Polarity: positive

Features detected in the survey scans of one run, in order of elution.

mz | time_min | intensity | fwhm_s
703.541 | 17.34 | 1.1e2 | 7
429.315 | 17.34 | 1.1e2 | 4
500.412 | 17.34 | 8.8e1 | 7
541.553 | 17.34 | 8.4e1 | 7
637.529 | 17.34 | 7.1e1 | 2
398.367 | 17.34 | 7.0e1 | 7
465.409 | 17.34 | 1.6e2 | 44
601.526 | 17.34 | 1.6e2 | 5
557.462 | 17.34 | 1.5e2 | 12
668.604 | 17.34 | 1.4e2 | 7
746.559 | 17.34 | 1.1e2 | 4
368.316 | 17.34 | 6.3e1 | 6
392.318 | 17.34 | 6.3e1 | 3
384.350 | 17.34 | 5.6e1 | 11
428.413 | 17.34 | 5.3e1 | 9
511.496 | 17.35 | 1.4e2 | 30
488.412 | 17.35 | 1.2e2 | 16
454.437 | 17.35 | 1.1e2 | 3
448.388 | 17.35 | 1.1e2 | 11
683.590 | 17.35 | 9.0e1 | 3
909.648 | 17.35 | 8.9e1 | 5
527.533 | 17.35 | 8.8e1 | 12
948.718 | 17.35 | 8.1e1 | 11
833.228 | 17.35 | 7.5e1 | 6
612.168 | 17.35 | 7.4e1 | 6
953.696 | 17.35 | 6.1e1 | 7
470.375 | 17.35 | 5.5e1 | 3
676.662 | 17.36 | 1.5e2 | 5
477.412 | 17.36 | 1.5e2 | 36
678.667 | 17.36 | 1.5e2 | 8
645.603 | 17.36 | 1.1e2 | 9
639.534 | 17.36 | 1.0e2 | 12
625.638 | 17.36 | 7.5e1 | 3
693.489 | 17.36 | 7.3e1 | 7
338.346 | 17.36 | 7.1e1 | 12
528.542 | 17.36 | 7.0e1 | 4
418.330 | 17.36 | 5.8e1 | 16
587.514 | 17.37 | 1.5e2 | 5
714.624 | 17.37 | 1.5e2 | 6
623.617 | 17.37 | 1.5e2 | 8
655.562 | 17.37 | 1.1e2 | 2
611.511 | 17.37 | 1.0e2 | 7
446.349 | 17.37 | 9.8e1 | 9
669.603 | 17.37 | 9.2e1 | 6
381.324 | 17.37 | 8.1e1 | 18
918.692 | 17.37 | 8.0e1 | 5
832.226 | 17.37 | 7.7e1 | 19
727.609 | 17.37 | 7.7e1 | 3
433.348 | 17.37 | 7.4e1 | 9
920.719 | 17.37 | 5.6e1 | 4
414.403 | 17.37 | 4.7e1 | 5
658.615 | 17.38 | 1.6e2 | 21
598.513 | 17.38 | 1.4e2 | 10
904.691 | 17.38 | 1.4e2 | 3
712.621 | 17.38 | 1.2e2 | 4
426.403 | 17.38 | 9.6e1 | 15
702.682 | 17.38 | 8.8e1 | 10
719.545 | 17.38 | 8.0e1 | 16
472.384 | 17.38 | 7.2e1 | 12
862.689 | 17.38 | 7.0e1 | 4
513.513 | 17.38 | 6.6e1 | 3
910.650 | 17.38 | 6.5e1 | 4
694.712 | 17.38 | 6.2e1 | 6
749.571 | 17.38 | 5.1e1 | 4
469.419 | 17.39 | 1.5e2 | 5
527.434 | 17.39 | 1.4e2 | 4
541.446 | 17.39 | 1.1e2 | 13
422.369 | 17.39 | 1.1e2 | 17
217.105 | 17.39 | 6.8e1 | 4
874.685 | 17.39 | 6.1e1 | 4
934.721 | 17.39 | 5.7e1 | 5
543.448 | 17.39 | 1.5e2 | 10
860.652 | 17.39 | 1.5e2 | 5
865.617 | 17.39 | 1.1e2 | 4
555.561 | 17.39 | 1.1e2 | 19
583.590 | 17.39 | 1.1e2 | 8
397.345 | 17.39 | 1.1e2 | 24
704.692 | 17.39 | 9.8e1 | 11
754.652 | 17.39 | 8.9e1 | 5
616.455 | 17.39 | 7.8e1 | 9
680.691 | 17.39 | 7.1e1 | 3
456.451 | 17.39 | 6.8e1 | 4
834.227 | 17.39 | 6.3e1 | 19
500.515 | 17.39 | 5.9e1 | 6
789.609 | 17.39 | 5.1e1 | 3
416.310 | 17.39 | 4.5e1 | 7
682.617 | 17.40 | 1.4e2 | 8
443.338 | 17.40 | 1.2e2 | 8
821.590 | 17.40 | 1.2e2 | 6
429.320 | 17.40 | 1.1e2 | 6
653.559 | 17.40 | 1.1e2 | 10
555.456 | 17.40 | 9.8e1 | 7
486.401 | 17.40 | 9.6e1 | 6
435.366 | 17.40 | 9.0e1 | 10
711.609 | 17.40 | 8.7e1 | 8
406.338 | 17.40 | 8.1e1 | 23
517.439 | 17.41 | 1.4e2 | 5
686.539 | 17.41 | 1.1e2 | 7
726.635 | 17.41 | 1.1e2 | 3
554.449 | 17.41 | 9.4e1 | 7
